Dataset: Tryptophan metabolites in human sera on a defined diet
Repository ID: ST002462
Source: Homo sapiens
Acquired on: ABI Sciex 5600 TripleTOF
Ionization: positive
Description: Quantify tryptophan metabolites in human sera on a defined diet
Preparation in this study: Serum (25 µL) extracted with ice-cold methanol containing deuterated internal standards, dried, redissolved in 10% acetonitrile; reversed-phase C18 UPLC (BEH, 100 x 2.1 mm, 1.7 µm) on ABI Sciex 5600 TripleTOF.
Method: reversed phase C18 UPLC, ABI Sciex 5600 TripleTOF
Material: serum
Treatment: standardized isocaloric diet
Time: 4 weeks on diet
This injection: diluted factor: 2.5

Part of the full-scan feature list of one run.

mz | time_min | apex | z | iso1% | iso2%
275.922 | 6.63 | 1.1e2 | - | - | -
243.148 | 6.63 | 1.1e2 | - | - | -
230.128 | 6.63 | 1.0e2 | - | - | -
186.004 | 6.63 | 9.9e1 | - | - | -
121.075 | 6.63 | 9.9e1 | - | - | -
245.882 | 6.63 | 6.7e1 | - | - | -
129.983 | 6.63 | 6.2e1 | - | - | -
335.167 | 6.67 | 4.3e2 | - | - | -
151.090 | 6.67 | 1.7e2 | - | - | -
109.111 | 6.71 | 3.5e2 | - | - | -
193.106 | 6.71 | 2.6e2 | - | - | -
120.091 | 6.71 | 8.4e1 | - | - | -
137.073 | 6.75 | 5.9e2 | - | - | -
175.053 | 6.75 | 5.5e2 | - | - | -
181.104 | 6.75 | 4.7e2 | - | - | -
146.074 | 6.75 | 4.6e2 | - | - | -
260.065 | 6.75 | 3.0e2 | - | - | -
313.181 | 6.75 | 1.8e2 | - | - | -
135.093 | 6.75 | 1.8e2 | - | - | -
127.087 | 6.75 | 1.2e2 | - | - | -
81.076 | 6.75 | 1.2e2 | - | - | -
113.070 | 6.75 | 8.4e1 | - | - | -
68.998 | 6.75 | 7.0e1 | - | - | -
223.119 | 6.79 | 8.8e2 | - | - | -
183.121 | 6.79 | 4.3e2 | - | - | -
158.133 | 6.79 | 4.1e2 | - | - | -
325.262 | 6.79 | 3.1e2 | - | - | -
399.307 | 6.79 | 2.6e2 | - | - | -
208.155 | 6.79 | 2.3e2 | - | - | -
137.111 | 6.79 | 2.2e2 | - | - | -
367.344 | 6.79 | 2.0e2 | - | - | -
165.108 | 6.79 | 2.0e2 | - | - | -
144.079 | 6.79 | 1.6e2 | - | - | -
293.172 | 6.79 | 1.4e2 | - | - | -
251.157 | 6.79 | 1.3e2 | - | - | -
215.046 | 6.79 | 1.2e2 | - | - | -
116.938 | 6.79 | 9.8e1 | - | - | -
143.094 | 6.79 | 8.7e1 | - | - | -
86.103 | 6.79 | 7.4e1 | - | - | -
98.970 | 6.83 | 8.2e2 | - | - | -
155.122 | 6.83 | 5.0e2 | - | - | -
126.975 | 6.83 | 4.8e2 | - | - | -
97.971 | 6.83 | 4.6e2 | - | - | -
149.108 | 6.83 | 2.3e2 | - | - | -
90.514 | 6.83 | 1.7e2 | - | - | -
413.318 | 6.83 | 8.3e1 | - | - | -
255.147 | 6.83 | 6.9e1 | - | - | -
209.966 | 6.83 | 6.8e1 | - | - | -
154.104 | 6.83 | 5.5e1 | - | - | -
115.974 | 6.86 | 7.3e2 | - | - | -
100.966 | 6.86 | 7.1e2 | - | - | -
267.153 | 6.86 | 6.0e2 | - | - | -
167.124 | 6.86 | 5.8e2 | - | - | -
139.125 | 6.86 | 5.7e2 | - | - | -
125.998 | 6.86 | 5.4e2 | - | - | -
213.136 | 6.86 | 4.9e2 | - | - | -
117.970 | 6.86 | 4.0e2 | - | - | -
159.980 | 6.86 | 3.9e2 | - | - | -
138.142 | 6.86 | 3.2e2 | - | - | -
121.112 | 6.86 | 2.8e2 | - | - | -
188.092 | 6.86 | 2.7e2 | - | - | -
141.082 | 6.86 | 2.3e2 | - | - | -
227.158 | 6.86 | 1.9e2 | - | - | -
353.361 | 6.86 | 1.8e2 | - | - | -
101.948 | 6.86 | 1.6e2 | - | - | -
95.093 | 6.86 | 1.4e2 | - | - | -
132.017 | 6.86 | 1.1e2 | - | - | -
112.087 | 6.86 | 1.0e2 | - | - | -
53.017 | 6.90 | 3.3e2 | - | - | -
69.998 | 6.90 | 2.6e2 | - | - | -
119.097 | 6.90 | 2.3e2 | - | - | -
195.122 | 6.90 | 1.6e2 | - | - | -
209.141 | 6.90 | 1.5e2 | - | - | -
279.126 | 6.90 | 1.3e2 | - | - | -
97.072 | 6.90 | 6.0e1 | - | - | -
273.199 | 6.98 | 8.0e2 | 1 | 16 | -
229.167 | 6.98 | 1.7e2 | - | - | -
251.215 | 6.98 | 1.6e2 | - | - | -
70.996 | 6.98 | 1.4e2 | - | - | -
85.001 | 6.98 | 1.2e2 | - | - | -
303.921 | 6.98 | 1.0e2 | - | - | -
157.099 | 6.98 | 9.7e1 | - | - | -
305.192 | 6.98 | 6.8e1 | - | - | -
72.086 | 6.98 | 5.3e1 | - | - | -
310.238 | 7.02 | 5.1e2 | - | - | -
351.199 | 7.02 | 2.2e2 | - | - | -
241.098 | 7.02 | 2.0e2 | - | - | -
61.011 | 7.02 | 1.7e2 | - | - | -
158.170 | 7.02 | 1.4e2 | - | - | -
253.215 | 7.02 | 1.4e2 | - | - | -
136.126 | 7.02 | 1.2e2 | - | - | -
115.099 | 7.02 | 1.1e2 | - | - | -
171.166 | 7.02 | 9.9e1 | - | - | -
86.067 | 7.02 | 9.6e1 | - | - | -
178.140 | 7.02 | 6.3e1 | - | - | -
208.053 | 7.21 | 9.5e1 | - | - | -
233.004 | 7.25 | 1.1e3 | 1 | 20 | -
133.063 | 7.25 | 2.8e2 | - | - | -
194.101 | 7.25 | 2.1e2 | - | - | -
97.962 | 7.25 | 1.6e2 | - | - | -
235.020 | 7.25 | 8.3e1 | - | - | -
200.093 | 7.25 | 6.6e1 | - | - | -
89.947 | 7.29 | 9.3e2 | - | - | -
117.945 | 7.29 | 9.1e2 | 1 | 9 | -
255.189 | 7.29 | 8.5e2 | - | - | -
128.963 | 7.29 | 6.6e2 | - | - | -
219.199 | 7.29 | 3.3e2 | - | - | -
391.275 | 7.29 | 3.1e2 | - | - | -
383.343 | 7.29 | 2.4e2 | - | - | -
370.403 | 7.29 | 2.2e2 | - | - | -
199.117 | 7.29 | 1.9e2 | - | - | -
321.168 | 7.29 | 1.6e2 | - | - | -
262.888 | 7.29 | 1.6e2 | - | - | -
196.933 | 7.29 | 1.5e2 | - | - | -
125.998 | 7.29 | 1.4e2 | - | - | -
182.981 | 7.29 | 1.4e2 | - | - | -
110.970 | 7.29 | 1.4e2 | - | - | -
358.248 | 7.29 | 1.3e2 | - | - | -
110.018 | 7.29 | 1.3e2 | - | - | -
163.092 | 7.29 | 1.2e2 | - | - | -
175.051 | 7.29 | 1.1e2 | - | - | -
147.095 | 7.29 | 1.0e2 | - | - | -
91.512 | 7.29 | 9.9e1 | - | - | -
150.069 | 7.29 | 9.5e1 | - | - | -
141.106 | 7.29 | 7.8e1 | - | - | -
142.103 | 7.29 | 7.2e1 | - | - | -
144.117 | 7.32 | 1.1e2 | - | - | -
69.016 | 7.32 | 6.3e1 | - | - | -
131.131 | 7.32 | 5.5e1 | - | - | -
311.184 | 7.40 | 1.1e3 | - | - | -
155.122 | 7.40 | 9.4e2 | - | - | -
269.167 | 7.40 | 5.0e2 | - | - | -
153.106 | 7.40 | 4.4e2 | - | - | -
212.121 | 7.40 | 4.2e2 | - | - | -
107.094 | 7.40 | 4.1e2 | - | - | -
97.973 | 7.40 | 3.9e2 | - | - | -
143.120 | 7.40 | 3.4e2 | - | - | -
127.050 | 7.40 | 2.0e2 | - | - | -
213.133 | 7.40 | 1.5e2 | - | - | -
79.059 | 7.40 | 1.2e2 | - | - | -
137.074 | 7.40 | 9.1e1 | - | - | -
125.976 | 7.40 | 8.6e1 | - | - | -
239.263 | 7.40 | 6.8e1 | - | - | -
206.109 | 7.40 | 6.5e1 | - | - | -
112.087 | 7.40 | 6.3e1 | - | - | -
185.104 | 7.48 | 1.2e2 | - | - | -
209.140 | 7.48 | 8.0e1 | - | - | -
362.147 | 7.51 | 1.1e3 | - | - | -
289.092 | 7.51 | 1.0e3 | - | - | -
101.068 | 7.51 | 1.0e3 | - | - | -
277.137 | 7.51 | 5.8e2 | - | - | -
303.171 | 7.51 | 5.6e2 | - | - | -
237.137 | 7.51 | 4.8e2 | - | - | -
435.312 | 7.51 | 4.7e2 | 1 | 38 | -
83.055 | 7.51 | 3.8e2 | - | - | -
179.125 | 7.51 | 3.2e2 | - | - | -
304.098 | 7.51 | 2.8e2 | - | - | -
172.151 | 7.51 | 2.3e2 | - | - | -
413.324 | 7.51 | 2.3e2 | - | - | -
123.128 | 7.51 | 2.0e2 | - | - | -
221.141 | 7.51 | 1.8e2 | - | - | -
199.191 | 7.51 | 1.4e2 | - | - | -
87.949 | 7.51 | 1.3e2 | - | - | -
309.167 | 7.51 | 1.3e2 | - | - | -
153.071 | 7.51 | 9.4e1 | - | - | -
355.110 | 7.51 | 9.2e1 | - | - | -
230.127 | 7.51 | 8.7e1 | - | - | -
109.075 | 7.51 | 7.6e1 | - | - | -
153.143 | 7.51 | 6.8e1 | - | - | -
121.076 | 7.51 | 5.3e1 | - | - | -
151.126 | 7.55 | 2.4e2 | - | - | -
181.103 | 7.55 | 1.1e2 | - | - | -
82.020 | 7.55 | 6.9e1 | - | - | -
157.102 | 7.59 | 7.6e2 | - | - | -
169.140 | 7.59 | 6.6e2 | - | - | -
111.090 | 7.59 | 4.2e2 | - | - | -
118.097 | 7.59 | 4.0e2 | - | - | -
114.982 | 7.59 | 3.6e2 | - | - | -
220.206 | 7.59 | 2.8e2 | - | - | -
149.107 | 7.59 | 2.5e2 | - | - | -
158.134 | 7.59 | 2.4e2 | - | - | -
371.147 | 7.59 | 2.4e2 | - | - | -
261.159 | 7.59 | 2.0e2 | - | - | -
236.194 | 7.59 | 1.9e2 | - | - | -
132.078 | 7.59 | 1.5e2 | - | - | -
186.242 | 7.59 | 1.3e2 | - | - | -
207.126 | 7.59 | 1.2e2 | - | - | -
85.070 | 7.59 | 1.1e2 | - | - | -
128.083 | 7.59 | 1.1e2 | - | - | -
132.016 | 7.59 | 9.7e1 | - | - | -
150.143 | 7.59 | 9.4e1 | - | - | -
143.095 | 7.59 | 9.1e1 | - | - | -
84.952 | 7.59 | 7.4e1 | - | - | -
300.181 | 7.63 | 1.0e3 | 1 | 20 | -
208.154 | 7.63 | 9.8e2 | 1 | 20 | -
351.197 | 7.63 | 6.9e2 | 1 | 36 | -
265.135 | 7.63 | 4.9e2 | - | - | -
339.280 | 7.63 | 2.1e2 | - | - | -
133.114 | 7.63 | 1.7e2 | - | - | -
102.100 | 7.63 | 1.0e2 | - | - | -
